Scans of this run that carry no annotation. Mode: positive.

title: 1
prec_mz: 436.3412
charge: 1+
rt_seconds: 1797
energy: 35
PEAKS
148.8319, 36
256.1918, 22
273.1733, 30
346.1430, 22
355.3854, 34
358.2446, 22
386.4172, 21
391.2032, 1000
400.2868, 21
403.9480, 46
418.2585, 326
419.4397, 50
$$$$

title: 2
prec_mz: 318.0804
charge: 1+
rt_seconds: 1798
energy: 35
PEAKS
123.9802, 1000
156.1058, 30
180.0429, 31
195.0968, 300
228.9344, 92
241.0293, 123
246.0345, 22
252.0418, 62
272.1089, 91
282.0073, 58
285.2842, 24
299.1568, 71
300.0636, 131
309.2773, 55
$$$$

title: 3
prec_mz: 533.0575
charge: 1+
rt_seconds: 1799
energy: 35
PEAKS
319.0193, 29
349.0421, 158
355.1532, 149
401.0494, 85
451.0698, 73
457.0094, 197
469.0214, 33
486.9551, 1000
$$$$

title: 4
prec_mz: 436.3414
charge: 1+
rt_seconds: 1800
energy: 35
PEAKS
260.7932, 41
271.0198, 39
273.0743, 31
327.9868, 25
328.8837, 24
361.0964, 30
370.7847, 82
390.4284, 86
391.1502, 1000
392.3149, 31
400.3377, 44
404.1782, 103
412.4043, 22
418.2780, 351
$$$$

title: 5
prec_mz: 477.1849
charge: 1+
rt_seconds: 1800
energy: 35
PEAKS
258.0862, 805
276.1222, 110
315.0801, 57
319.1412, 82
320.2003, 73
320.9520, 130
337.2006, 85
347.1084, 941
386.9418, 58
399.4275, 78
402.1586, 85
420.3904, 61
459.2461, 1000
460.2514, 69
$$$$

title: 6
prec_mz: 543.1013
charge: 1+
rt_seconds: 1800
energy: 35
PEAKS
167.1456, 61
308.6808, 49
329.2874, 64
338.0493, 384
338.8211, 170
344.7698, 71
363.1489, 49
381.3765, 174
413.1199, 862
414.3139, 152
422.3214, 135
440.2791, 164
457.9671, 135
525.2250, 1000
$$$$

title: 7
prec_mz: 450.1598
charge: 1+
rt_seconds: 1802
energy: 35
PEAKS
149.0720, 274
258.8384, 352
271.1130, 433
294.9557, 810
301.0858, 559
302.9278, 256
305.2609, 400
312.0808, 893
321.0573, 922
340.0494, 256
386.2734, 272
404.2675, 368
432.2523, 1000
442.3781, 255
$$$$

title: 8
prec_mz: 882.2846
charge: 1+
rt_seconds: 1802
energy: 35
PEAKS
385.0815, 559
415.2524, 480
720.4155, 441
753.2798, 479
768.5172, 609
789.8884, 559
792.2292, 1000
859.5997, 362
$$$$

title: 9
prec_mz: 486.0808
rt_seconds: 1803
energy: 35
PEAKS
146.9460, 45
197.1951, 25
303.1904, 36
318.0880, 386
329.3609, 71
330.0639, 151
344.1974, 142
354.0344, 1000
356.1661, 329
384.1310, 32
421.0288, 23
439.0792, 27
467.2271, 68
468.0626, 225
$$$$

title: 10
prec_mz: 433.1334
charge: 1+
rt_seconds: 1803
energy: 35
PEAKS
261.2567, 68
270.0370, 86
290.1226, 72
301.1084, 73
343.0728, 73
344.2053, 90
345.1286, 55
386.4179, 55
387.2259, 157
389.2238, 69
397.3469, 102
410.2617, 81
414.9487, 1000
424.2881, 123
$$$$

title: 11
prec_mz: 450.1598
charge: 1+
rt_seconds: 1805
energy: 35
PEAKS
149.8884, 304
259.0736, 239
260.7346, 189
270.9162, 504
295.0065, 292
300.3716, 225
301.0872, 842
302.3281, 226
318.0797, 173
321.3332, 908
361.4031, 333
406.3256, 292
431.2408, 252
432.2401, 1000
$$$$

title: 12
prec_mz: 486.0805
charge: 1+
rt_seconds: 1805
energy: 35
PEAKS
233.2560, 33
234.0486, 30
318.0423, 243
330.1128, 143
354.1115, 1000
356.0790, 241
357.0835, 58
362.0592, 56
398.9203, 40
412.9525, 39
450.0502, 22
466.8325, 22
468.0460, 205
469.4548, 57
$$$$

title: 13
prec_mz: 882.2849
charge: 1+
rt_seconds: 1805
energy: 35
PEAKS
617.3848, 363
671.3942, 255
706.7064, 394
760.1517, 399
800.1091, 1000
860.5426, 394
862.1340, 214
$$$$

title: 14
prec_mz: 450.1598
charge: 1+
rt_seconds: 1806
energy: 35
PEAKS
257.1214, 155
270.3154, 215
319.3321, 156
351.8568, 144
365.0903, 215
370.0537, 161
387.1053, 132
393.3568, 204
398.0063, 181
405.2100, 431
407.0341, 250
429.1335, 108
433.2250, 1000
441.8031, 182
$$$$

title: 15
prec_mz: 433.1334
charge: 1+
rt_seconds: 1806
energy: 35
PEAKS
253.2542, 157
270.1669, 140
271.3118, 443
300.3356, 131
301.2178, 175
309.2695, 131
335.8959, 140
345.2823, 209
369.0241, 131
386.1165, 270
387.4048, 151
397.2904, 131
414.2835, 1000
415.2077, 732
$$$$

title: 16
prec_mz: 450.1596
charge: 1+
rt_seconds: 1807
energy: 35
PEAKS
150.0937, 183
270.9417, 505
288.2936, 248
312.2368, 426
320.8644, 1000
335.3087, 219
339.2316, 208
356.2152, 160
385.4539, 229
403.7735, 199
405.2522, 318
431.9417, 615
432.7047, 346
441.8685, 208
$$$$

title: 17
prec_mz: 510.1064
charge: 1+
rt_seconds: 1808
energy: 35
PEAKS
172.9922, 637
262.0728, 1000
304.1338, 50
381.1566, 23
410.3034, 74
456.2115, 43
464.1620, 34
474.1813, 182
492.2645, 353
$$$$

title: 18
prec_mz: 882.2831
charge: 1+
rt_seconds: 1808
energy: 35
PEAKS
699.4085, 449
863.3878, 297
864.3944, 1000
$$$$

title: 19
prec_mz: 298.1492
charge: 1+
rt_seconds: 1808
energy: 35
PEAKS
118.9041, 67
162.7962, 40
280.2566, 267
281.0062, 1000
282.1550, 51
$$$$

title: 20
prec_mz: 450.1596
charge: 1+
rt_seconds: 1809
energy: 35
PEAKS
248.2530, 155
257.1342, 198
270.1602, 127
276.3129, 126
300.1571, 118
305.2298, 207
322.1552, 341
362.7487, 81
375.9366, 90
396.4168, 198
397.9977, 144
405.0672, 277
433.3562, 1000
441.7050, 153
$$$$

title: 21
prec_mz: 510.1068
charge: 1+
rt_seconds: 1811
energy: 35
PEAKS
172.9121, 919
262.0768, 1000
352.2074, 62
377.3737, 99
381.3149, 43
410.3163, 224
426.2292, 56
445.3350, 23
453.3134, 29
456.2458, 93
464.4017, 25
466.9706, 29
474.1881, 225
492.1534, 436
$$$$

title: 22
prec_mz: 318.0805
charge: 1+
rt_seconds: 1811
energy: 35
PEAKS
106.9947, 28
123.9370, 1000
195.0653, 386
241.0714, 85
252.0870, 26
299.1021, 43
300.0581, 110
312.0787, 21
$$$$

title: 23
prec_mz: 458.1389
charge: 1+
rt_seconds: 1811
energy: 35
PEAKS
335.2772, 22
422.1705, 76
440.1441, 1000
441.2026, 89
$$$$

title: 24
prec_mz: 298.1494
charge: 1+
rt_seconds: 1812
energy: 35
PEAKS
119.0020, 29
162.9356, 51
280.7536, 1000
282.1155, 30
288.8861, 22
$$$$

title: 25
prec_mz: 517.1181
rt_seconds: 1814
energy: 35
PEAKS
178.9101, 1000
267.0435, 39
304.8503, 20
318.9494, 20
328.3766, 22
341.1364, 104
355.1877, 59
377.1800, 27
414.9507, 37
471.1490, 30
473.7402, 47
498.5814, 127
499.2879, 49
508.1735, 24
$$$$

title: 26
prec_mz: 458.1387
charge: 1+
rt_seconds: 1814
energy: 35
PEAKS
335.2050, 23
422.1970, 119
440.1564, 1000
441.2367, 135
$$$$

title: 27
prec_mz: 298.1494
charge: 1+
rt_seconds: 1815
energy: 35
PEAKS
162.8624, 50
280.7843, 1000
282.1326, 24
289.0267, 29
$$$$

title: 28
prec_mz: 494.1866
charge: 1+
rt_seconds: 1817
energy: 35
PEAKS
144.9171, 92
162.9393, 169
205.0083, 160
229.0017, 90
247.0311, 109
265.1368, 134
300.9922, 258
302.8271, 78
314.0653, 76
320.3124, 90
320.9791, 1000
338.8856, 677
365.2878, 211
476.4477, 166
$$$$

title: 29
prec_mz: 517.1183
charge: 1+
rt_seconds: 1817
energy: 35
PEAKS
179.0121, 1000
341.1881, 174
342.8214, 24
385.0726, 42
396.3321, 27
415.8221, 26
419.1336, 35
460.1577, 35
471.3455, 47
480.2532, 39
498.4049, 58
499.3753, 110
$$$$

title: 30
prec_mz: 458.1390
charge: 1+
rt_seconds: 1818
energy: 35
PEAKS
296.0226, 27
335.1282, 25
422.2435, 88
440.2002, 1000
441.2742, 161
$$$$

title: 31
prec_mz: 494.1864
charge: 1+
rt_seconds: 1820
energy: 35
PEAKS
162.8832, 239
187.1460, 61
204.9964, 201
247.1179, 153
265.1157, 101
300.9567, 328
320.2502, 119
320.9562, 1000
332.0587, 55
338.8468, 781
356.2533, 72
365.2430, 136
458.2989, 54
476.2370, 162
$$$$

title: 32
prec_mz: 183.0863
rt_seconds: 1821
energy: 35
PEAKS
98.9474, 35
110.8965, 39
128.9459, 101
141.9026, 282
146.9344, 649
164.9954, 1000
$$$$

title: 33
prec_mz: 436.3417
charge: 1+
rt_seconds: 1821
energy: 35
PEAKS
211.0135, 22
256.1127, 93
274.0725, 116
307.1591, 42
347.3798, 42
391.0184, 1000
400.2589, 207
418.1373, 127
$$$$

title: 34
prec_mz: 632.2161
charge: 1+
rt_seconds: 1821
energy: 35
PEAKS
311.2441, 250
323.1548, 276
329.2055, 247
341.2862, 159
359.2025, 691
377.0771, 193
420.4803, 62
451.9366, 1000
461.5477, 84
481.8868, 110
490.8749, 84
499.8678, 156
584.0508, 115
613.8181, 76
$$$$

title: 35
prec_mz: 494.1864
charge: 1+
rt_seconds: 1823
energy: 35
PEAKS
145.1035, 62
159.0666, 54
162.9334, 274
204.8984, 94
229.0419, 70
247.1458, 148
265.1880, 195
278.9625, 76
300.9425, 298
321.1075, 731
338.8814, 1000
347.0756, 70
365.0854, 361
476.4254, 261
$$$$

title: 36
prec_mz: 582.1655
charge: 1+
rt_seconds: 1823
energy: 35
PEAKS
188.9561, 189
207.0731, 264
230.9861, 392
248.9499, 689
293.0679, 140
353.0513, 1000
388.7069, 239
389.3416, 128
405.4443, 258
407.0447, 277
424.6840, 177
434.7095, 60
442.1410, 183
563.4902, 70
$$$$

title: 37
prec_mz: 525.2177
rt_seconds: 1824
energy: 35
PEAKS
177.0155, 198
197.9756, 198
247.0891, 271
259.2304, 198
311.1412, 216
348.8770, 489
363.1788, 431
373.0247, 216
434.9715, 199
465.3002, 572
480.9023, 485
481.9626, 606
494.7684, 566
507.3054, 1000
$$$$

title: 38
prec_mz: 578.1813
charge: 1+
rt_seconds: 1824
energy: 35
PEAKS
175.1028, 76
179.1033, 48
181.0545, 68
192.9509, 94
239.0342, 131
269.0427, 1000
310.1053, 881
346.1632, 36
372.7642, 32
390.8265, 28
449.1127, 675
559.2957, 68
560.2395, 79
568.3906, 33
$$$$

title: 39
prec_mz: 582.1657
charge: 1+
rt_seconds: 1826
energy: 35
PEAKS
189.0344, 116
207.1195, 295
231.0218, 439
249.0398, 1000
322.9323, 95
353.1187, 798
388.9521, 384
405.3000, 212
406.1345, 298
407.0846, 286
424.9096, 159
450.3090, 122
563.1484, 103
570.5833, 104
$$$$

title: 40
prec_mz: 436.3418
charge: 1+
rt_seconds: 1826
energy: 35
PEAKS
203.9752, 23
256.1441, 59
274.1480, 124
289.2404, 23
307.1962, 31
336.1891, 22
372.9757, 44
390.9804, 1000
391.7122, 27
400.2219, 111
418.1151, 156
426.6693, 31
$$$$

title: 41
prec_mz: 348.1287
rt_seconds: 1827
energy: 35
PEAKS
156.1346, 24
168.9782, 1000
173.9975, 246
179.9529, 133
225.1180, 21
226.9619, 136
288.6848, 21
301.9042, 32
313.0595, 96
326.2528, 34
330.3638, 235
330.9640, 338
$$$$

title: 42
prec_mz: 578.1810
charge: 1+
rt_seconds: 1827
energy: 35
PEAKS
175.0102, 66
181.1001, 75
193.1072, 217
235.0824, 43
235.9922, 26
238.9793, 157
269.0705, 1000
310.2623, 679
316.0582, 27
346.1230, 58
440.4443, 31
449.1488, 605
519.2209, 38
560.3975, 51
$$$$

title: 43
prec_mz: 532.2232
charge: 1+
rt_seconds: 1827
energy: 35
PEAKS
231.0813, 272
298.9148, 947
318.2880, 317
334.1609, 682
335.0209, 584
342.0164, 269
352.7682, 1000
384.9111, 390
403.0985, 729
424.9703, 416
443.2222, 275
460.6776, 318
497.1112, 414
514.7098, 562
$$$$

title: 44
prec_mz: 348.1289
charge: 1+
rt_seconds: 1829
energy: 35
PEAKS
168.9905, 1000
174.0385, 155
180.0413, 100
227.0292, 68
302.2118, 26
313.0749, 75
329.7108, 33
330.8288, 508
$$$$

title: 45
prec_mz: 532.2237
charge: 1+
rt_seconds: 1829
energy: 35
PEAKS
231.1455, 174
280.9767, 842
299.1138, 1000
317.3381, 225
334.3839, 212
335.0908, 594
352.8876, 832
384.8823, 290
433.2333, 188
435.8252, 229
488.1113, 225
512.2708, 186
514.5117, 830
522.8207, 212
$$$$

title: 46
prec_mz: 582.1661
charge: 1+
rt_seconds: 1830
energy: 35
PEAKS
189.0114, 157
207.1234, 133
230.9576, 563
248.9977, 1000
293.0773, 103
353.0569, 863
389.0071, 521
405.3860, 130
407.3286, 140
420.2782, 91
450.2904, 199
492.2117, 130
563.0349, 132
564.1127, 120
$$$$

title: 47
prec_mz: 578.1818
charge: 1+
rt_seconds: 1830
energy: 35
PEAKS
165.8840, 29
174.9439, 84
180.9261, 190
193.0761, 159
238.9274, 167
269.0786, 1000
293.1566, 34
310.1425, 962
346.2174, 61
417.1135, 58
449.0754, 470
532.0582, 36
560.3104, 38
561.1959, 36
$$$$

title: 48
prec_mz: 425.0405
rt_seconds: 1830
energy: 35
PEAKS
174.8368, 241
207.8978, 165
235.1655, 733
262.0981, 911
263.2275, 277
277.1660, 143
337.1154, 135
344.9631, 125
384.2157, 348
403.3535, 286
404.7591, 188
406.1543, 1000
407.1440, 870
408.1412, 171
$$$$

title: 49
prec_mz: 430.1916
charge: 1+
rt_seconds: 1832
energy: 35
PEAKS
144.8639, 38
162.9071, 62
236.8336, 55
302.8299, 46
320.2865, 64
320.9527, 557
338.8039, 1000
384.1259, 127
395.0071, 21
412.3606, 72
413.1011, 36
$$$$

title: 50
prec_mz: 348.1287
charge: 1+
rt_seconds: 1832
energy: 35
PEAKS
155.9984, 24
169.0229, 1000
174.0174, 135
179.9943, 133
227.0325, 35
302.1305, 26
313.1199, 92
329.0897, 40
330.1990, 133
330.9198, 458
338.8963, 50
$$$$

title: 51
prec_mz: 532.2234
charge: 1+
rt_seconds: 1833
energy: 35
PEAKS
257.1855, 378
268.1882, 219
280.9979, 422
298.9996, 929
317.0799, 190
335.0361, 1000
353.0483, 595
417.8709, 276
425.1682, 204
474.9271, 219
497.3223, 190
499.8655, 392
513.9542, 522
522.6021, 989
$$$$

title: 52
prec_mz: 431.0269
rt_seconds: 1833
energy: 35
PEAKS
162.9704, 38
237.0417, 34
302.8245, 23
320.8259, 521
321.8456, 45
338.1570, 72
338.9059, 1000
340.0272, 58
385.0265, 899
394.8687, 23
412.1184, 45
412.9264, 126
$$$$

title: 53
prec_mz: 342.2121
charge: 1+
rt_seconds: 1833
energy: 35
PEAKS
135.0148, 1000
253.8314, 21
290.8449, 22
298.0818, 48
300.9392, 20
306.3442, 24
314.2720, 86
323.2309, 33
324.1997, 230
325.2109, 80
$$$$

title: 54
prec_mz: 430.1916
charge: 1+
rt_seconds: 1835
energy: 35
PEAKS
144.9116, 25
162.8663, 62
236.8286, 31
302.8738, 25
320.2633, 120
320.9794, 508
338.8907, 1000
384.1703, 21
412.2144, 30
412.8822, 92
$$$$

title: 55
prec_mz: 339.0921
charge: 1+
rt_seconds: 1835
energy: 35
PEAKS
144.8749, 47
151.8833, 42
159.0677, 51
162.9019, 179
180.0315, 30
230.7457, 24
251.2207, 28
288.3192, 28
292.9310, 28
294.2068, 51
303.2690, 126
321.2118, 1000
324.0435, 58
329.2041, 28
$$$$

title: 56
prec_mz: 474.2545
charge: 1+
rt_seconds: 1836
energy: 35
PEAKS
135.0426, 1000
260.3022, 146
266.7963, 179
296.9460, 352
326.4071, 232
327.2590, 298
342.2674, 364
394.3794, 185
402.4028, 274
428.9512, 187
430.4500, 119
455.4701, 206
456.4505, 233
457.3827, 140
$$$$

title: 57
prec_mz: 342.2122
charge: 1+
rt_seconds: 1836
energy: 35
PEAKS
134.9460, 1000
285.3360, 30
297.1231, 40
300.9399, 45
324.3047, 72
326.6766, 24
332.6724, 36
$$$$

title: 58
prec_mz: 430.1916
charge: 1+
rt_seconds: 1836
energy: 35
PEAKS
144.8861, 23
162.8872, 37
236.8966, 26
320.2607, 33
320.9086, 357
321.9114, 197
338.8431, 763
340.0098, 342
385.0963, 1000
394.9037, 24
412.7164, 155
$$$$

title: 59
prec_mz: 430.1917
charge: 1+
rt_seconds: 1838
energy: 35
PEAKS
162.8907, 87
236.8125, 60
302.8741, 69
320.8176, 826
338.3498, 279
339.0277, 1000
412.6692, 139
$$$$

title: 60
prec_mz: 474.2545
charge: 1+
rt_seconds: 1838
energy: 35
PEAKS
135.0408, 1000
178.0412, 68
241.1794, 63
266.8756, 103
283.0130, 41
291.1562, 115
295.0267, 84
296.0275, 46
296.6904, 249
326.0457, 113
340.0343, 48
428.9217, 46
455.3146, 63
456.3658, 76
$$$$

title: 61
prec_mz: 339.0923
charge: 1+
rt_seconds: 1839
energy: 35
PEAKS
144.9801, 89
162.9891, 270
204.9728, 32
212.1757, 32
237.2009, 37
264.2755, 45
278.0679, 70
285.0645, 80
293.0558, 30
294.9415, 32
297.9412, 55
303.0226, 124
321.1246, 1000
329.8054, 153
$$$$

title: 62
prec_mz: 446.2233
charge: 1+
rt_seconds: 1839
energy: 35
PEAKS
134.9495, 1000
182.0452, 27
253.0781, 35
265.9734, 95
266.8606, 48
284.1851, 29
295.1575, 50
296.7411, 519
317.1575, 142
327.1258, 21
347.0956, 22
358.7107, 47
386.6873, 27
428.4013, 286
$$$$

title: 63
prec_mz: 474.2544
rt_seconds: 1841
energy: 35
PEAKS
135.0409, 1000
178.1021, 114
247.0715, 21
261.2955, 42
266.7826, 144
291.2576, 46
294.8972, 90
327.1925, 71
342.3899, 21
369.1390, 21
$$$$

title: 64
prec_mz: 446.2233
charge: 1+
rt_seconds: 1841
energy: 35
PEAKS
135.0012, 1000
200.8400, 21
214.0228, 26
259.1350, 41
266.7858, 108
296.1318, 49
296.7818, 418
299.2231, 102
317.1982, 44
397.9438, 30
401.1665, 21
418.7958, 25
428.2216, 185
429.1709, 100
$$$$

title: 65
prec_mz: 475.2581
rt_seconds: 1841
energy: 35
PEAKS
135.0058, 1000
178.1788, 90
266.8860, 293
295.0011, 38
297.3541, 35
298.2493, 26
342.2213, 98
343.2096, 41
351.7772, 50
372.4222, 29
389.1933, 32
394.7221, 32
415.1357, 41
457.1609, 63
$$$$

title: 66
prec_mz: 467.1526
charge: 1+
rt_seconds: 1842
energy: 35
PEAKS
136.1665, 551
269.3193, 1000
271.1707, 547
306.2469, 532
335.2804, 947
337.1500, 957
342.9536, 532
363.1603, 480
384.7736, 480
400.3625, 749
407.1891, 533
410.2882, 531
425.7408, 636
436.9491, 532
$$$$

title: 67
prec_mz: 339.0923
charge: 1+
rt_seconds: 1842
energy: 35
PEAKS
144.8217, 22
162.8760, 271
175.9795, 60
213.2691, 33
279.2016, 28
280.1938, 24
301.8703, 24
302.9677, 99
311.1655, 35
317.9422, 25
320.3315, 304
321.0924, 1000
330.3089, 29
$$$$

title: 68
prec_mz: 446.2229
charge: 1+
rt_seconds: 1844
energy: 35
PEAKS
134.9593, 1000
266.2764, 34
266.9482, 115
297.0044, 234
299.1580, 91
317.1672, 119
353.2905, 33
428.2556, 107
429.0102, 39
436.9310, 35
$$$$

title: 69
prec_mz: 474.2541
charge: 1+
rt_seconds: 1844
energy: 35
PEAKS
134.9945, 1000
135.9957, 208
178.0115, 36
179.0838, 33
259.0072, 41
267.0580, 90
294.8544, 98
296.3547, 288
297.0906, 89
298.0604, 34
342.2107, 118
415.3053, 34
428.8541, 68
457.2513, 74
$$$$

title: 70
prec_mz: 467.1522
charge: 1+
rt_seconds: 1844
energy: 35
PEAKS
249.2322, 689
290.3371, 410
305.1239, 594
376.9858, 478
385.0642, 1000
393.2826, 380
402.8039, 598
412.3532, 618
421.3299, 358
432.1259, 427
438.7304, 476
448.4117, 689
449.2613, 830
457.3404, 407
$$$$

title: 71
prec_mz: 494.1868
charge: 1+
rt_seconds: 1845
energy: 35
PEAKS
162.9362, 214
204.8614, 138
247.1645, 191
265.0031, 191
301.0297, 319
318.0681, 61
320.2582, 205
320.9540, 1000
338.3711, 87
339.0385, 517
347.2356, 115
365.0956, 287
476.2356, 207
483.1248, 59
$$$$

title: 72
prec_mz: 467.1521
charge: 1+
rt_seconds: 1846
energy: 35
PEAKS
289.1914, 289
298.8878, 466
304.1822, 1000
319.1384, 430
335.0442, 896
351.3347, 786
385.0941, 821
392.3744, 434
413.4675, 644
429.4455, 508
448.2101, 648
449.0826, 466
458.3038, 358
$$$$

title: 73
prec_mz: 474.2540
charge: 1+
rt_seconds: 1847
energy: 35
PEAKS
135.0438, 1000
135.9963, 239
178.1899, 80
259.0462, 93
266.8940, 254
267.8767, 45
296.2164, 195
296.8521, 277
297.7310, 47
328.2057, 47
342.2322, 62
343.1801, 56
392.7806, 62
457.3427, 93
$$$$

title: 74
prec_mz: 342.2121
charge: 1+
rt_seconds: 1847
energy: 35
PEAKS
117.1055, 23
134.9580, 1000
296.2977, 31
298.2494, 33
314.3484, 39
324.2079, 118
333.2160, 24
$$$$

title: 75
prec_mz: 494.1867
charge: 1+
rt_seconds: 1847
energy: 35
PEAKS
144.9406, 144
162.8503, 323
186.9767, 127
205.0816, 173
229.0251, 127
247.1719, 144
265.1648, 112
301.0261, 343
320.3517, 394
321.0456, 840
338.8762, 1000
347.1798, 154
365.1362, 515
476.1773, 126
$$$$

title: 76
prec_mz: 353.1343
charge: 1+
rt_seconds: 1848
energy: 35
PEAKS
185.0383, 48
249.0162, 31
316.9727, 21
318.1887, 29
335.1667, 1000
336.2371, 300
$$$$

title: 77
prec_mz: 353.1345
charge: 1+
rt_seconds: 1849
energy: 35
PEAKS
185.0838, 34
191.0749, 21
249.1979, 64
264.8611, 32
311.6936, 34
335.2604, 1000
336.2256, 279
$$$$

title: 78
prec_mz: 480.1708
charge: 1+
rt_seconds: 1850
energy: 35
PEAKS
154.1233, 118
204.8334, 118
264.8400, 134
310.0638, 214
315.0868, 353
331.7281, 152
333.1877, 307
345.2632, 87
351.2652, 618
405.4522, 126
444.7054, 989
461.2200, 556
462.2727, 1000
463.1779, 126
$$$$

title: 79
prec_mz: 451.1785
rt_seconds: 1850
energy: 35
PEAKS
275.1743, 104
317.2366, 85
319.2326, 1000
320.2200, 98
361.1968, 73
403.4058, 24
433.0905, 37
444.4348, 28
$$$$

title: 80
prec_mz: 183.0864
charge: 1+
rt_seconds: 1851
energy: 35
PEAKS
68.9309, 51
98.9171, 27
110.9907, 34
128.8829, 114
141.8130, 236
146.9120, 605
164.9566, 1000
$$$$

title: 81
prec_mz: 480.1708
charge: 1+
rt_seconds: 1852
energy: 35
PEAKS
255.1352, 122
315.2145, 427
317.0685, 289
331.2220, 116
332.2247, 110
333.0557, 339
351.1492, 478
375.2466, 116
395.2747, 441
408.7663, 162
444.7052, 459
461.2372, 911
462.3990, 1000
463.1590, 115
$$$$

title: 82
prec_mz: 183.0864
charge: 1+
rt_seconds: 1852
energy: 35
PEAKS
68.8801, 46
98.9840, 30
110.9788, 27
128.9843, 110
141.9040, 240
147.0164, 609
165.0309, 1000
$$$$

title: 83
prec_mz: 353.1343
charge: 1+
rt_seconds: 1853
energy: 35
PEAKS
184.9473, 46
190.9362, 28
335.1512, 1000
336.1694, 308
$$$$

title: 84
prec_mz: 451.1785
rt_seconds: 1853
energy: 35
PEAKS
275.1214, 121
317.1056, 75
319.2107, 1000
320.2270, 53
361.1812, 56
407.2242, 24
$$$$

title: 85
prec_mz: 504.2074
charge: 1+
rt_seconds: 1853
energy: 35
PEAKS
152.0565, 95
169.9799, 161
375.0901, 77
450.3871, 39
468.3945, 134
486.2717, 1000
$$$$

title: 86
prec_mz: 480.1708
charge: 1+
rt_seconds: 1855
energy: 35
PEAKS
269.1903, 123
331.2979, 104
333.3370, 153
348.3023, 99
351.2548, 402
395.1516, 231
406.0921, 89
429.2281, 173
444.1332, 197
444.9086, 562
461.1857, 618
462.2870, 1000
463.0696, 94
471.2652, 221
$$$$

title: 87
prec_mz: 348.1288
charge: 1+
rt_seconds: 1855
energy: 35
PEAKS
168.9607, 1000
174.0107, 88
180.0286, 119
225.0612, 54
227.0563, 39
302.2474, 37
313.1154, 50
329.9935, 181
330.9654, 474
$$$$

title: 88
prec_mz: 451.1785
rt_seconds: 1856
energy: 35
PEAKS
275.0793, 64
317.1344, 27
319.1712, 1000
320.1847, 30
361.1622, 65
433.3078, 22
$$$$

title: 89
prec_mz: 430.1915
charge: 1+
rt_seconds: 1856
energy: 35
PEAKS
162.9429, 30
303.1772, 21
320.8078, 369
321.9645, 207
338.8990, 702
339.9193, 271
385.1214, 1000
391.3751, 21
412.7394, 105
413.7320, 37
$$$$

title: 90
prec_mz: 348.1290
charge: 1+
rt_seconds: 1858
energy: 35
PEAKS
124.9578, 26
169.0127, 1000
173.9359, 92
180.0758, 102
207.2324, 21
217.1360, 29
225.0589, 63
284.1592, 21
302.1301, 73
313.1293, 69
316.0414, 23
330.1511, 209
330.9713, 449
$$$$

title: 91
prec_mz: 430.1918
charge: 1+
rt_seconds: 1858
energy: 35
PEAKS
162.8831, 55
236.8317, 49
320.8323, 458
321.8825, 218
338.8205, 769
339.9864, 327
385.1110, 1000
412.0791, 46
412.9873, 70
413.8620, 33
$$$$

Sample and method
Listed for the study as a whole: Petroselinum crispum, blank sample
Instrument: LTQ-FT (Thermo Fisher Scientific)
Sample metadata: tissue: root; treatment: cultivation shelf grown, 34S labeled; organism: Petroselinum crispum; cultivar: Paramount
Project: LC-MS analysis of parsley
